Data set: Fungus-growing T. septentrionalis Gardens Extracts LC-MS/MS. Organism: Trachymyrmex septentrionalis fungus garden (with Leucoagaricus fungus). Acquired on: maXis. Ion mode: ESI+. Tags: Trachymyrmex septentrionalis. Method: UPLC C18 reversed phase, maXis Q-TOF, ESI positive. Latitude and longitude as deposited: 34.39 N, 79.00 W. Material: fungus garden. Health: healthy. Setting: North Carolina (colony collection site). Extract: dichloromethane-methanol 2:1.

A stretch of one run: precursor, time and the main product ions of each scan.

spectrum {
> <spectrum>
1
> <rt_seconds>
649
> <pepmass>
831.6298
#m/z;Intensität
168.0517;4.5
225.0390;4.4
226.9460;4.3
239.0931;8.5
267.0736;8.0
285.0981;10.4
299.0563;5.4
341.9820;3.9
343.2220;4.0
355.0750;10.1
357.0661;3.9
579.1180;4.0
580.2613;4.2
661.4729;4.9
671.0000;4.6
683.4097;9.4
787.4683;10.2
831.6310;100.0
}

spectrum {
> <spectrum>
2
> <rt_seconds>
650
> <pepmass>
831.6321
#m/z;Intensität
139.1020;8.0
158.9798;8.1
167.0521;8.5
226.9543;10.1
281.0426;9.2
285.0970;14.8
357.0609;17.7
358.1029;11.8
360.3224;8.6
431.1230;7.2
683.4260;7.8
744.7387;7.4
761.0089;8.9
773.5638;7.4
828.5156;9.6
829.2374;10.6
829.6335;14.2
831.6246;100.0
}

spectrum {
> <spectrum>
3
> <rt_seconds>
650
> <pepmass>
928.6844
#m/z;Intensität
266.1615;14.3
286.9761;14.5
288.1617;19.8
325.1263;13.9
365.0348;13.7
378.9712;12.7
380.1907;13.3
441.1372;13.5
465.9743;13.3
487.3644;15.7
836.3050;13.5
844.9539;14.9
850.3026;15.3
868.6833;22.6
869.6540;22.2
926.6124;17.3
926.7121;20.6
928.6765;100.0
}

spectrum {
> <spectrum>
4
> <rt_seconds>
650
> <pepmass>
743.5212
#m/z;Intensität
101.0624;17.0
129.9766;16.0
301.1979;12.3
332.2141;10.1
348.9764;17.0
372.2255;10.1
485.0740;9.2
552.5438;10.1
633.4250;11.8
661.2729;9.2
673.9550;14.1
678.4438;12.5
702.9907;9.4
721.3986;11.3
739.6175;14.1
740.9860;13.2
741.4307;10.1
743.5140;100.0
}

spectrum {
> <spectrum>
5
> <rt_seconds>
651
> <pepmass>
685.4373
#m/z;Intensität
221.0891;8.6
255.9194;9.6
266.9807;17.5
279.0708;11.0
299.0482;9.2
343.0095;11.7
355.0620;11.7
359.0384;11.0
361.0171;11.2
391.3120;9.1
400.9802;10.9
430.9872;12.6
453.1862;8.9
462.9729;9.2
515.0072;9.2
551.0159;8.5
574.4782;8.6
685.4352;100.0
}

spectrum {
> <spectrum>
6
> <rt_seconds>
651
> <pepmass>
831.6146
#m/z;Intensität
125.0589;19.8
137.0570;25.9
174.9401;25.9
225.0450;16.2
236.9940;16.9
239.0888;16.9
267.0781;16.9
296.0187;16.9
402.6516;15.0
422.9050;15.4
480.0263;16.7
503.0886;16.2
506.3510;23.0
645.0439;17.3
653.9985;17.1
764.9949;15.6
787.4835;20.7
831.6063;100.0
}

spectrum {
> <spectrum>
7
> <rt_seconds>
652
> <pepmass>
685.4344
#m/z;Intensität
175.0169;13.9
183.0400;11.5
213.1590;13.0
221.0698;11.1
270.9848;10.1
341.0255;13.2
359.0204;13.2
375.7874;9.8
385.1447;10.5
400.9991;13.0
429.0751;16.4
436.9868;10.5
499.3838;9.1
505.3407;10.8
526.7925;9.8
682.2740;9.4
683.2586;13.3
685.4288;100.0
}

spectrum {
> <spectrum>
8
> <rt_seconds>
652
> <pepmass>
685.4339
#m/z;Intensität
226.9528;10.3
282.0439;10.9
285.0036;9.7
325.2501;8.6
358.2123;20.0
390.9318;14.6
423.1744;12.2
436.1205;9.7
447.2910;11.4
469.1907;8.9
475.0025;10.3
551.1269;9.0
573.4874;15.5
616.5847;10.8
640.9489;11.4
682.2553;13.9
683.5478;8.9
685.4344;100.0
}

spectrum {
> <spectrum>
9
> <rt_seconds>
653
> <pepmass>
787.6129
#m/z;Intensität
125.0758;6.3
159.0708;9.1
200.9512;6.2
205.1313;5.9
301.1967;6.5
318.9503;6.3
368.9931;7.3
383.0014;6.0
386.1772;7.7
389.0986;6.4
716.9295;6.2
723.6043;8.4
784.1750;11.9
784.5633;12.5
785.5363;11.5
785.5839;13.1
786.0079;9.5
787.6060;100.0
}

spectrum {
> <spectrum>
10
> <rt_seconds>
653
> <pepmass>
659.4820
#m/z;Intensität
186.0504;11.1
209.0788;7.6
209.1288;8.2
215.1429;7.9
240.9653;7.4
266.1372;8.2
329.1644;12.3
376.2878;6.9
376.3162;9.4
432.1578;8.9
443.1451;9.6
516.8480;7.0
591.4952;100.0
591.6335;7.4
592.4965;29.7
593.5068;17.2
595.0375;9.4
657.8868;7.4
}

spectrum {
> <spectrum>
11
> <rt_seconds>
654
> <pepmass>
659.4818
#m/z;Intensität
127.0472;11.0
168.0008;12.0
179.9877;6.3
226.9528;8.6
279.9335;7.2
287.1531;6.9
287.1928;9.9
407.3045;5.4
441.7758;5.8
570.2891;6.3
591.4950;100.0
592.5015;37.5
592.5614;8.8
593.5029;18.5
613.4865;7.6
619.0854;7.3
656.4780;5.6
657.1694;6.5
}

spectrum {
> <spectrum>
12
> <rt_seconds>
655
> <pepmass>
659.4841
#m/z;Intensität
125.0554;8.9
162.0530;13.2
226.9440;10.3
260.8774;7.9
286.9826;9.5
299.1907;10.3
315.2228;7.8
317.9731;13.8
353.0224;8.0
377.2207;9.3
423.1234;8.7
455.9839;12.6
503.1123;7.9
527.0205;8.0
591.4932;100.0
592.5022;37.9
593.4619;15.6
599.5232;8.2
}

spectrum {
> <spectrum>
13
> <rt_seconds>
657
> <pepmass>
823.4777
#m/z;Intensität
243.2826;9.8
301.9059;10.9
404.2316;9.5
412.0872;12.5
447.2454;8.7
635.3875;10.6
663.8882;9.3
738.3528;11.7
751.9916;9.3
752.5212;11.8
780.9561;9.9
788.6111;12.3
792.9453;9.1
804.5148;10.3
819.7390;8.7
820.2469;10.6
821.4808;14.7
823.4833;100.0
}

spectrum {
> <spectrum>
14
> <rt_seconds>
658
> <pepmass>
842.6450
#m/z;Intensität
180.1081;7.1
286.1498;7.1
331.1835;6.3
383.2482;7.7
461.1684;8.2
477.3028;6.8
607.9612;6.3
618.3986;9.7
697.3899;7.9
730.5142;16.8
731.5295;12.2
769.5429;7.2
788.8751;6.5
830.7581;8.2
840.6435;19.4
840.6921;7.3
841.0547;8.2
842.6517;100.0
}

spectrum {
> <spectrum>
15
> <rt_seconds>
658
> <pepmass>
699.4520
#m/z;Intensität
132.9837;10.2
137.0679;14.1
173.1345;13.2
226.9538;14.7
258.0204;8.1
296.8583;14.6
327.2321;12.0
355.0636;14.7
413.2139;14.3
429.9598;11.3
432.2437;8.5
497.8868;11.5
561.3094;10.1
629.3442;9.6
633.1136;9.2
636.0134;10.4
696.7306;11.6
699.4508;100.0
}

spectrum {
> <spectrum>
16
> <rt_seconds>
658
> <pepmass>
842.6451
#m/z;Intensität
239.0922;5.4
249.1392;4.9
279.0887;6.8
329.1666;6.0
330.2522;5.9
436.9785;4.7
457.3066;6.2
506.2718;5.9
506.9903;5.9
618.3478;5.2
710.9398;6.3
728.5782;5.0
729.5654;5.0
730.5381;17.0
731.5355;14.7
759.5010;4.9
840.6379;14.0
842.6402;100.0
}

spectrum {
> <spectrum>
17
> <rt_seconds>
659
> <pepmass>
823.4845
#m/z;Intensität
192.0608;14.2
200.9503;12.6
214.9870;19.6
245.1520;11.4
253.1687;13.5
262.9839;10.2
328.9948;11.4
339.0030;11.8
427.2988;15.1
527.3047;10.2
570.9626;19.6
643.0278;10.7
757.3662;15.2
775.0129;14.7
789.0602;10.6
802.2208;19.9
821.5510;19.9
823.4761;100.0
}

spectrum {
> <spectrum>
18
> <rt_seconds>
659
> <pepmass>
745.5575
#m/z;Intensität
148.0428;2.5
191.9680;2.3
274.0594;2.7
321.8743;2.7
409.1783;3.1
481.2570;2.9
505.3276;3.0
521.3111;11.6
522.3088;9.3
547.2466;2.7
589.4360;4.6
633.4280;26.0
634.4339;8.3
635.4542;7.0
701.4839;2.2
743.5214;3.5
743.5850;16.3
745.5571;100.0
}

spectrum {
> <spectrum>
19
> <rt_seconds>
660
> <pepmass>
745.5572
#m/z;Intensität
99.0582;2.1
132.9842;2.2
177.0511;3.1
206.0471;2.4
233.0786;2.2
275.9709;2.5
408.9641;2.0
409.1754;2.5
503.3025;2.4
521.3057;10.7
522.3100;9.6
633.4277;25.7
634.4302;12.0
635.4342;3.3
701.4109;2.3
743.5020;2.2
743.5750;14.7
745.5588;100.0
}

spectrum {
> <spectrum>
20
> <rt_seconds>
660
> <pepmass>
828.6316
#m/z;Intensität
165.0936;6.9
179.1053;4.3
207.1306;4.8
238.0698;5.8
267.1649;7.6
294.9309;4.6
378.1869;4.5
391.2769;34.9
392.2783;4.9
445.0597;4.4
575.4327;7.2
791.7735;6.4
794.5184;4.6
823.4894;5.2
824.4832;6.3
825.4700;6.8
825.5100;5.4
828.6284;100.0
}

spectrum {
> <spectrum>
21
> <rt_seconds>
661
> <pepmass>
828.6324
#m/z;Intensität
124.0462;7.4
135.1157;6.6
158.9653;7.7
200.1017;9.7
203.0627;6.1
207.1374;10.6
222.1587;6.0
278.9848;5.9
296.9696;6.1
322.2198;10.8
391.2790;73.6
392.2852;18.5
540.8571;6.2
575.4258;38.4
716.4984;6.4
739.0007;8.4
824.4843;8.5
828.6339;100.0
}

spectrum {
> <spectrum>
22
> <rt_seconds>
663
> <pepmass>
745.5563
#m/z;Intensität
95.0862;4.9
149.0191;4.5
230.9389;5.2
317.1172;5.5
334.2707;4.6
360.0287;5.1
490.2763;4.7
521.3011;10.2
522.3003;6.9
525.2002;5.1
553.2858;4.7
633.4399;25.9
634.4382;18.2
635.4415;7.1
678.4064;5.2
681.2659;6.6
743.5834;17.9
745.5587;100.0
}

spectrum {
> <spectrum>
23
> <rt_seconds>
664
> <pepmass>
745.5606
#m/z;Intensität
125.1275;5.5
158.9639;5.5
175.0295;7.0
314.0728;6.8
325.0649;5.5
373.0032;7.6
521.3032;8.2
523.3122;11.8
633.3438;5.9
633.4366;45.6
634.4189;13.1
635.4365;12.4
677.4122;6.0
679.2833;5.7
743.5077;6.5
743.5517;7.6
743.5845;8.5
745.5519;100.0
}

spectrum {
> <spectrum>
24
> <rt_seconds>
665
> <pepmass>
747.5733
#m/z;Intensität
236.9908;1.5
410.0090;1.4
477.3292;1.4
505.3184;1.5
521.3127;2.0
523.3222;5.6
525.3284;1.2
633.4263;4.6
634.4375;2.6
635.4461;10.4
636.4503;7.4
637.4442;1.2
637.5341;1.5
660.2536;1.2
744.5699;1.8
744.8947;1.7
745.5535;12.8
747.5734;100.0
}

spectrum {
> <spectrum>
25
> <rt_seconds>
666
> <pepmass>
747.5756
#m/z;Intensität
149.1360;1.0
153.0959;0.9
219.1114;1.0
393.1992;1.7
478.3960;0.9
521.2997;1.4
523.3261;4.9
578.9741;0.8
633.4341;3.4
634.4355;1.0
635.4563;16.5
636.4532;5.9
637.4548;2.1
658.3293;0.9
716.3222;0.8
745.5746;8.1
745.7175;0.9
747.5750;100.0
}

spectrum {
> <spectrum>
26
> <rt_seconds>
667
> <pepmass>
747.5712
#m/z;Intensität
158.9588;3.3
175.0353;2.7
226.9475;2.7
334.9501;3.0
354.9817;2.5
521.3159;4.5
523.3318;5.9
524.3060;3.3
633.4225;9.3
633.4859;3.4
634.4687;2.7
635.4435;26.7
636.4540;9.1
705.2915;2.9
725.1398;3.6
745.4896;3.5
745.5502;18.5
747.5711;100.0
}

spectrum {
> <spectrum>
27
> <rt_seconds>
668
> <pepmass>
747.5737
#m/z;Intensität
194.9990;7.2
297.0514;3.1
359.2384;2.8
391.1828;2.6
398.9858;3.1
409.1597;2.9
437.0939;2.9
521.3163;8.4
522.3051;3.2
524.3239;2.8
556.5220;3.6
633.4195;16.9
634.4235;7.0
635.4370;15.7
636.4301;5.8
685.0144;2.8
745.5627;36.3
747.5687;100.0
}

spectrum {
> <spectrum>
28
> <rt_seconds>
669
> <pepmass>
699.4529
#m/z;Intensität
106.9651;23.2
173.0814;13.8
285.0738;14.0
315.9521;13.8
355.0723;14.4
370.2614;13.8
395.3583;15.0
396.9655;14.2
511.1664;13.4
537.4430;14.2
542.9897;13.8
563.4927;12.8
597.4886;16.1
656.1495;16.5
676.9493;15.6
697.3323;30.1
697.5949;15.0
699.4553;100.0
}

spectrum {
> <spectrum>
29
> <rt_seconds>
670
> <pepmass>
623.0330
#m/z;Intensität
104.9161;10.5
181.1203;9.5
191.9610;11.3
208.9587;8.8
230.9637;8.4
269.9324;14.5
289.9464;18.5
305.0837;7.8
353.9585;9.0
373.9632;8.3
394.9797;9.0
412.9813;10.9
413.9883;8.6
477.9891;26.1
540.0028;63.7
540.0845;16.7
620.3793;10.7
623.0315;100.0
}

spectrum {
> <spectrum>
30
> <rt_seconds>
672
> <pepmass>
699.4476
#m/z;Intensität
184.8854;10.0
217.0821;7.5
226.9472;9.7
282.0549;10.1
360.0393;8.8
371.7995;9.3
377.1843;8.2
379.1977;7.3
415.0011;8.6
466.2979;9.3
476.2690;8.1
482.9692;7.5
560.3666;7.7
564.1150;7.7
697.3245;9.3
697.4343;10.6
697.4734;11.5
699.4528;100.0
}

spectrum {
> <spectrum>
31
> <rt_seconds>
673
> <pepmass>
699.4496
#m/z;Intensität
135.9790;7.4
158.9617;10.3
226.9478;6.5
234.1257;8.8
308.9507;6.1
359.0760;6.5
445.1673;6.7
465.1658;7.7
567.2050;6.3
599.5266;6.5
630.4029;9.9
631.4826;9.9
651.3239;6.5
658.4113;7.1
695.7601;7.8
696.5116;6.5
697.5248;7.1
699.4482;100.0
}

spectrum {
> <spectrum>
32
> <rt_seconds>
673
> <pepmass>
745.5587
#m/z;Intensität
115.9582;2.2
119.0881;2.1
158.9570;2.2
246.0755;1.9
409.1858;6.7
448.9879;1.7
503.2953;2.2
521.3057;11.3
522.3120;4.7
523.3322;3.1
633.4323;26.9
634.4393;6.7
635.4431;8.0
636.4532;6.4
679.0167;1.7
725.8366;1.7
726.1544;2.2
745.5618;100.0
}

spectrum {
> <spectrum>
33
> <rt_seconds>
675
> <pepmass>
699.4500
#m/z;Intensität
176.0623;49.6
187.9519;57.5
226.9505;76.6
282.1433;56.0
294.9412;46.1
333.0225;45.4
369.1620;51.8
381.3445;56.0
436.0343;50.4
437.2413;45.4
460.9452;46.8
476.9968;56.7
497.3093;46.8
497.3532;43.3
613.3418;66.6
657.2526;46.8
673.4885;100.0
697.3147;56.0
}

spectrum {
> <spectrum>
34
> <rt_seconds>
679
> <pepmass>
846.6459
#m/z;Intensität
149.0417;8.0
173.0794;9.3
240.8992;9.0
308.8980;10.6
431.9907;10.0
455.0718;9.2
575.5300;8.2
604.4466;8.2
619.4047;9.4
708.9417;9.9
713.4730;9.9
734.5131;10.5
789.5605;8.8
843.5753;14.2
844.1202;11.4
845.0788;9.1
845.1182;13.1
846.6517;100.0
}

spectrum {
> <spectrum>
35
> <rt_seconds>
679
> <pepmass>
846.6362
#m/z;Intensität
352.9828;6.0
419.2598;6.3
419.8381;8.1
448.9630;5.8
505.7127;7.2
591.0803;7.1
604.4409;8.2
632.4407;6.7
657.0075;6.3
675.9271;6.7
711.4420;6.0
734.5155;20.1
734.5642;10.0
735.4576;8.7
843.6848;6.6
844.0488;10.6
844.5455;12.5
846.6428;100.0
}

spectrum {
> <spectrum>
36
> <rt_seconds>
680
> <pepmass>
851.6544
#m/z;Intensität
137.9701;10.1
192.0675;9.2
211.0895;9.1
267.9894;10.3
333.0069;10.4
364.9789;13.8
444.7715;9.4
448.2819;9.2
470.2395;10.1
482.9488;9.4
593.9427;9.2
646.9481;8.8
678.9738;9.2
713.4518;17.1
715.0619;9.8
847.6454;22.8
848.6365;18.5
851.6588;100.0
}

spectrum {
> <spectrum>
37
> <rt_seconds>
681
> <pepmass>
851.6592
#m/z;Intensität
190.9654;11.6
238.0451;12.4
243.9332;9.1
254.9874;9.3
310.2838;12.4
326.2343;8.6
333.0784;9.0
334.9731;8.5
345.9541;8.9
385.1336;13.8
581.3799;11.6
608.7741;8.3
618.0781;7.9
713.4728;9.1
735.5292;10.2
784.6935;9.1
849.6368;9.5
851.6586;100.0
}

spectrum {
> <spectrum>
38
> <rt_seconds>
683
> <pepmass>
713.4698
#m/z;Intensität
198.9415;10.7
220.1888;9.4
315.2301;9.8
347.0948;9.5
393.1122;12.2
394.1522;9.7
413.2699;9.0
433.1236;8.3
455.1656;9.8
512.9893;8.5
525.0751;10.4
551.3106;10.1
607.1841;11.2
633.8832;8.3
643.5305;8.6
711.2747;8.5
711.4315;15.1
713.4639;100.0
}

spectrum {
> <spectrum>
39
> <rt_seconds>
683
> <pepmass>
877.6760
#m/z;Intensität
164.0299;11.4
217.0975;9.1
310.2731;9.5
337.2034;7.0
366.9827;9.9
390.9407;6.9
400.9609;7.7
411.9719;7.1
466.9629;9.8
467.9583;7.1
470.2021;8.1
567.2230;7.8
596.9898;10.4
612.9457;8.6
674.5634;7.9
741.0081;12.0
853.5524;9.9
877.6711;100.0
}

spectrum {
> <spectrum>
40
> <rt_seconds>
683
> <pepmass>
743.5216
#m/z;Intensität
186.9951;14.0
193.0596;15.1
199.9694;12.2
200.0990;16.1
222.9776;11.1
237.1115;12.7
244.1353;21.3
286.9852;11.0
331.0289;11.1
377.2791;13.3
511.1578;15.1
522.3649;11.4
607.4683;13.3
608.4048;11.4
672.5130;11.1
740.0944;12.8
742.0037;15.9
743.5181;100.0
}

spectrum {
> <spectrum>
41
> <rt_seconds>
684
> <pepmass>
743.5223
#m/z;Intensität
109.1072;15.9
195.0132;11.9
264.9905;15.6
275.0357;14.2
297.1778;14.7
325.2139;10.9
327.9656;9.0
341.1669;14.9
375.7665;10.9
406.8854;9.0
424.9944;13.5
454.1533;14.4
633.4426;9.7
693.3479;10.9
699.4443;11.8
700.4496;17.7
729.1267;14.9
743.5237;100.0
}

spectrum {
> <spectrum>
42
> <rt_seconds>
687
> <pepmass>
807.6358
#m/z;Intensität
117.0676;64.1
129.9845;100.0
158.9614;66.4
201.0964;60.2
226.9459;65.6
272.9784;53.1
460.9797;71.9
467.9729;64.9
468.0933;53.1
540.4515;46.1
585.0035;43.0
587.5248;50.8
587.5817;50.8
605.0172;59.4
654.9899;46.1
737.1110;43.8
738.9442;57.8
805.8895;51.6
}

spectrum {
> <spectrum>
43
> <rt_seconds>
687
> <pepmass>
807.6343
#m/z;Intensität
158.9667;18.2
191.0263;16.2
315.9419;10.4
335.9761;11.6
422.2547;12.4
435.1424;10.0
466.2062;9.8
551.0206;9.6
657.3585;11.2
671.5229;13.2
696.9312;11.0
727.3704;10.4
763.8509;17.6
772.0052;9.4
774.1089;13.6
788.9662;10.6
805.5528;9.6
807.6327;100.0
}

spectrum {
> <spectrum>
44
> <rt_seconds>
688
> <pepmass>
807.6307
#m/z;Intensität
198.9732;11.3
201.0080;8.0
230.9864;8.9
243.0864;8.2
263.1592;13.1
308.9548;13.7
339.2765;12.4
454.9610;9.7
469.2229;8.6
518.9783;11.3
527.0060;10.0
587.4883;9.3
587.5814;7.6
588.5458;9.5
616.9705;9.7
671.0236;8.9
739.3375;10.9
807.6320;100.0
}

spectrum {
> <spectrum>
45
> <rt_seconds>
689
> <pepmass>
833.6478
#m/z;Intensität
280.8842;8.5
283.1119;9.3
286.0549;7.8
309.2780;5.4
449.1926;4.6
464.0717;7.7
504.0836;8.3
520.2617;5.2
560.1412;5.3
561.1346;4.6
589.5021;6.8
670.8574;7.9
688.5466;7.8
762.9681;5.6
769.2324;4.5
774.9648;6.4
832.1138;4.4
833.6484;100.0
}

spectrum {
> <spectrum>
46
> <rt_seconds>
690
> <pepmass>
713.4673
#m/z;Intensität
137.1287;3.8
176.1502;3.6
204.0588;4.2
204.9836;3.5
219.1717;5.0
242.1118;4.9
273.9070;4.3
286.2080;4.2
303.9756;4.3
326.9940;4.2
333.2327;3.9
469.0197;3.6
528.4590;3.5
579.9841;4.5
584.2958;5.8
657.4367;3.9
673.9852;3.7
713.4667;100.0
}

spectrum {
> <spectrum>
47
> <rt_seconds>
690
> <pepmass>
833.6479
#m/z;Intensität
249.0014;5.0
270.9677;4.7
303.9961;5.6
340.9720;6.4
391.1806;5.1
461.0009;3.5
487.9243;5.3
578.4249;3.7
587.5078;4.1
590.4052;4.5
632.9622;3.7
636.0657;6.5
696.0659;6.0
705.4995;3.8
816.2379;4.4
829.4568;5.8
832.0773;3.5
833.6516;100.0
}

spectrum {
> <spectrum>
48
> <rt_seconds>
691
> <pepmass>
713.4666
#m/z;Intensität
158.9680;4.8
312.9871;4.0
319.0528;4.1
373.0703;5.1
400.9597;6.1
409.0661;5.6
411.2063;4.2
447.0000;4.4
471.3079;4.3
576.4944;4.8
581.3676;4.8
646.9985;6.8
647.4591;6.5
669.4412;4.5
671.9445;4.7
711.2819;9.0
711.4681;4.1
713.4703;100.0
}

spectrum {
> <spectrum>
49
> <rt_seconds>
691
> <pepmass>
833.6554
#m/z;Intensität
115.9622;8.5
158.9616;8.4
201.9700;10.4
226.8813;9.2
358.9998;12.6
394.8833;10.1
395.2365;6.8
457.9177;6.5
479.0381;6.5
546.9413;7.3
550.9827;6.8
587.5465;6.7
694.9999;6.6
696.5217;6.8
801.5541;6.7
808.5510;9.2
829.6148;8.0
833.6548;100.0
}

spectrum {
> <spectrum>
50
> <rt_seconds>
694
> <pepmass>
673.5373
#m/z;Intensität
149.0552;17.1
184.1173;9.8
219.0038;19.4
226.9518;17.7
252.9638;10.5
291.0840;15.4
336.9850;15.8
337.1073;16.9
377.3049;14.7
401.0049;11.5
411.0577;17.3
561.4093;20.0
588.5717;13.2
591.0006;9.6
628.5971;10.5
640.4095;11.3
670.4258;19.0
673.5321;100.0
}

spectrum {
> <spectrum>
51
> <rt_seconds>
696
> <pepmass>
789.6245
#m/z;Intensität
124.0860;15.3
191.0759;10.7
194.9899;10.4
343.2325;15.3
346.7448;10.1
378.9174;9.0
391.0144;8.6
403.0828;13.0
470.8799;11.0
502.9622;8.1
527.0527;9.8
564.3497;7.9
689.0251;10.5
695.9770;8.9
745.3640;9.0
786.0339;18.3
786.5056;14.7
789.6168;100.0
}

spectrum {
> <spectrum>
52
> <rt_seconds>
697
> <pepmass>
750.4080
#m/z;Intensität
176.1373;2.5
186.1036;2.8
286.9843;2.5
415.2838;2.3
565.3293;2.3
691.4732;3.2
691.5162;2.3
693.3494;3.9
696.4822;2.1
703.3004;2.6
709.3729;100.0
710.3740;29.0
710.9937;2.5
711.3758;42.5
712.3830;16.1
713.3535;2.2
713.4560;2.6
746.2871;2.3
}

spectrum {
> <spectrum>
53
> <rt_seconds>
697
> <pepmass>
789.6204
#m/z;Intensität
158.9647;5.3
191.0151;6.1
194.9994;7.2
226.9493;6.1
244.9330;4.5
287.1439;7.1
298.2148;4.7
419.1524;4.7
455.1143;5.7
458.9415;5.5
480.9813;5.4
490.7884;5.5
589.0089;5.2
600.9703;5.7
678.9589;6.6
786.5308;8.1
787.0042;5.0
789.6198;100.0
}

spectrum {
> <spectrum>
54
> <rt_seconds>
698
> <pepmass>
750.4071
#m/z;Intensität
693.3488;5.2
709.3785;100.0
710.3821;50.4
711.3814;55.9
712.3793;15.9
713.3799;2.8
713.4564;3.6
}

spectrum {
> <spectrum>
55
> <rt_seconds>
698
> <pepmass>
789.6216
#m/z;Intensität
101.0692;11.6
124.0830;14.8
170.0097;9.9
226.9537;9.5
228.9731;13.9
235.0422;8.9
313.2211;8.9
437.1421;9.9
588.5655;8.9
709.3937;7.7
725.4713;10.9
745.8542;8.2
747.6260;9.2
748.9747;9.2
753.3985;14.5
786.0322;17.1
787.5934;8.6
789.6215;100.0
}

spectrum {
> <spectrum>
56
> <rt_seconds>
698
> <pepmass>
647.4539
#m/z;Intensität
105.0671;9.7
163.0365;13.4
229.0824;10.3
235.0502;12.3
244.0710;7.5
277.0445;13.1
301.0041;7.1
347.1675;14.4
359.9994;10.9
369.1494;10.6
373.1635;7.9
380.1371;8.5
384.3190;12.4
386.2409;11.2
403.2350;24.5
444.9991;6.7
644.4892;7.2
647.4563;100.0
}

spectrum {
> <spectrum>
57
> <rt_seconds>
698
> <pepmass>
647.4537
#m/z;Intensität
132.9917;45.3
133.1101;43.2
135.1031;59.0
182.9859;33.7
190.9479;37.9
203.9875;32.1
226.9510;46.3
262.9977;49.5
291.0950;45.8
342.0609;32.1
347.1778;73.2
351.3118;45.3
381.0078;40.5
441.2896;100.0
442.2887;42.1
505.3269;39.0
571.2385;34.7
579.2188;35.3
}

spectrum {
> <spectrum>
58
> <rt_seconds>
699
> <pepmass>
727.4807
#m/z;Intensität
205.0455;17.7
283.9516;14.5
349.1854;14.9
413.1605;15.6
496.2794;13.8
659.2758;15.6
685.3581;16.6
685.4495;29.2
686.4255;15.9
686.4735;17.5
689.0494;15.9
724.7481;17.7
725.1340;15.4
725.1685;16.3
725.2409;14.9
725.4700;25.0
725.7208;14.7
727.4794;100.0
}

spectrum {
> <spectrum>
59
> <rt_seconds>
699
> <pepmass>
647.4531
#m/z;Intensität
115.9596;20.6
167.9880;10.3
171.0086;10.4
189.1684;11.0
233.0722;13.4
244.0666;14.7
289.0962;12.0
291.1121;11.0
294.9371;11.8
335.0173;10.4
347.1758;43.7
348.1797;10.8
357.9993;11.6
391.0217;13.8
505.3299;10.0
512.2430;14.7
557.9710;11.4
647.4607;100.0
}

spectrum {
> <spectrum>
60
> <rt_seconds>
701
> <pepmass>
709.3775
#m/z;Intensität
191.0310;100.0
199.9068;45.3
206.1042;58.6
224.9341;78.1
226.9497;51.6
260.8937;57.8
327.0747;57.8
380.3280;64.8
411.3665;45.3
542.4904;50.8
558.9758;50.8
574.3158;56.2
642.8727;47.7
667.0020;48.4
691.4964;65.6
692.5798;47.7
706.9726;64.8
707.4491;75.0
}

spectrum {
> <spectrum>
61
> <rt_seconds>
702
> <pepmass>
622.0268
#m/z;Intensität
183.9462;2.3
289.9458;2.1
290.9313;2.6
310.9404;2.0
331.9540;4.0
371.9689;2.6
393.9636;5.4
413.9727;3.1
415.9788;3.4
455.9877;7.7
475.9950;3.8
477.9877;7.3
538.0187;2.1
540.0066;18.0
541.0179;2.4
558.0217;9.8
619.3698;4.4
622.0326;100.0
}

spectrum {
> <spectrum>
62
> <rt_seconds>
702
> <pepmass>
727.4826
#m/z;Intensität
176.0691;7.7
315.9897;7.9
384.0668;7.7
406.9868;6.1
479.2304;6.6
563.3102;5.8
680.9656;8.4
685.4385;8.2
685.4603;8.7
686.4374;12.4
704.4527;7.0
724.6486;5.9
724.9606;5.9
725.1763;11.3
725.4674;8.2
725.7720;6.6
725.8289;7.6
727.4813;100.0
}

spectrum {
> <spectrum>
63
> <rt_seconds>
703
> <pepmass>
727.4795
#m/z;Intensität
115.9625;11.4
117.9558;13.1
156.9878;4.0
205.0598;4.8
226.9474;4.6
232.9984;4.3
329.9652;4.8
359.0312;3.7
400.9760;4.2
473.3252;3.7
511.1561;4.0
536.2690;3.9
685.4362;7.2
725.1679;8.0
725.3781;5.6
725.4844;14.4
725.8583;4.8
727.4740;100.0
}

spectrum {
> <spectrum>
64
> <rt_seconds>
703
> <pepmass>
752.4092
#m/z;Intensität
212.9980;8.1
240.1977;9.7
469.1943;6.5
503.9169;6.8
550.3412;9.3
579.1891;7.7
579.3664;10.9
580.3646;10.5
684.5853;9.2
705.4986;13.6
707.5391;7.6
709.3824;100.0
710.3844;26.6
711.3800;56.9
712.3879;21.6
713.4648;48.3
714.4598;18.2
749.4602;9.4
}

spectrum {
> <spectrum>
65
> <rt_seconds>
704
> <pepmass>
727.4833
#m/z;Intensität
177.1282;4.3
204.0667;4.7
217.1045;6.4
226.9472;5.4
316.9732;4.7
330.9604;5.8
539.0499;4.7
540.9549;4.3
563.8284;4.6
601.2366;6.5
646.5296;4.4
683.5997;5.2
685.4290;6.3
686.4456;7.8
725.1972;5.4
725.4653;9.7
725.5088;8.5
727.4857;100.0
}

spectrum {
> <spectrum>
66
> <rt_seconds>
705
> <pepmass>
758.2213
#m/z;Intensität
207.0283;32.8
221.0825;50.9
239.0924;24.1
281.0473;100.0
282.0545;31.1
299.0645;50.7
300.0597;24.3
341.0159;36.3
355.0688;44.1
359.0245;55.0
360.0244;31.3
415.0396;38.2
429.0856;51.3
431.0948;23.5
477.0084;20.2
503.1041;22.6
714.4628;27.8
756.4971;21.9
}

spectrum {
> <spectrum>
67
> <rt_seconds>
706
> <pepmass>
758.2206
#m/z;Intensität
149.0425;64.9
151.0352;20.7
226.0478;24.7
239.0963;20.9
241.0878;26.0
281.0518;95.7
283.0429;26.2
299.0562;91.3
300.0544;25.6
301.0465;21.4
341.0212;29.6
355.0681;69.2
359.0251;100.0
415.0321;61.1
429.0881;58.3
503.0985;39.3
713.4532;40.0
756.4855;45.5
}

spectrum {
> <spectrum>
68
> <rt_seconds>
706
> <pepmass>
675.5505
#m/z;Intensität
240.0862;8.2
293.0159;11.0
300.9915;12.3
318.9869;12.3
361.0099;8.7
387.1743;7.5
407.2772;12.8
416.9776;10.8
421.1909;8.5
444.9580;9.0
472.2176;6.7
563.4576;10.3
564.4521;9.0
627.2743;12.2
636.0417;15.0
673.4901;8.2
673.5363;9.5
675.5515;100.0
}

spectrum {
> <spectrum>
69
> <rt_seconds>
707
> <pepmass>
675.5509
#m/z;Intensität
115.0884;9.4
117.9533;12.3
137.0693;12.3
156.9842;16.1
190.0496;12.4
199.0106;10.7
226.9358;8.6
243.9388;8.4
329.2218;10.9
368.9895;13.7
378.3049;9.4
396.3226;8.7
399.2368;13.4
473.0778;13.9
541.4532;10.1
633.0192;15.0
673.4302;15.7
675.5518;100.0
}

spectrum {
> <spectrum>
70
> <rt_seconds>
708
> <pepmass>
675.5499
#m/z;Intensität
107.9625;13.8
115.0860;20.9
117.0726;26.1
226.9492;12.3
233.1088;11.0
266.0915;15.9
295.9877;17.2
306.1740;13.1
387.2991;8.2
437.0370;9.3
451.3008;14.0
563.3844;10.8
563.4215;24.8
563.4650;14.0
673.4316;10.6
673.5466;20.9
673.5917;20.3
675.5478;100.0
}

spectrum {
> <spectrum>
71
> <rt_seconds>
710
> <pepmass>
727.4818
#m/z;Intensität
97.0984;1.6
133.9766;2.4
163.0035;2.1
219.0584;1.5
264.8990;1.8
285.1129;1.7
308.9521;2.1
342.0509;1.8
355.2695;1.5
513.3304;1.5
582.2545;1.9
642.3701;1.4
643.3765;2.3
657.5190;1.9
724.1544;1.7
724.8254;3.7
725.4891;2.7
727.4753;100.0
}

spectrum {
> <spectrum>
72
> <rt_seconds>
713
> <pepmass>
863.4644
#m/z;Intensität
356.2293;11.1
369.1559;12.8
444.0280;11.3
526.9971;13.0
534.3420;10.6
587.9291;10.9
700.9506;10.2
727.4730;100.0
727.5456;11.5
728.4791;53.0
729.4840;22.6
729.7963;15.7
730.5029;12.8
735.0800;12.3
795.5419;14.3
841.6088;14.7
860.1749;10.8
860.6832;20.0
}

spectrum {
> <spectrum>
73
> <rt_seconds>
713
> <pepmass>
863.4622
#m/z;Intensität
158.9590;11.3
198.9620;13.5
226.9498;11.3
283.0693;14.0
340.9502;10.0
360.1525;13.5
389.9557;9.9
636.3184;12.7
657.9656;13.7
688.3402;10.0
697.3857;15.1
698.9510;14.3
727.4769;100.0
728.4830;29.3
729.4698;10.8
729.5865;11.3
780.0065;10.4
860.5899;13.7
}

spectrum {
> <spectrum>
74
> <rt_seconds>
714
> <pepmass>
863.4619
#m/z;Intensität
278.9286;14.1
322.7971;11.6
333.2837;10.5
423.1206;10.5
489.0454;11.7
640.9517;9.2
727.2786;6.5
727.4874;100.0
727.5491;14.8
728.4948;73.5
728.9656;11.9
729.4915;20.2
763.0228;7.0
795.5011;6.5
795.5561;9.2
799.4710;13.0
821.3679;6.3
860.6958;8.3
}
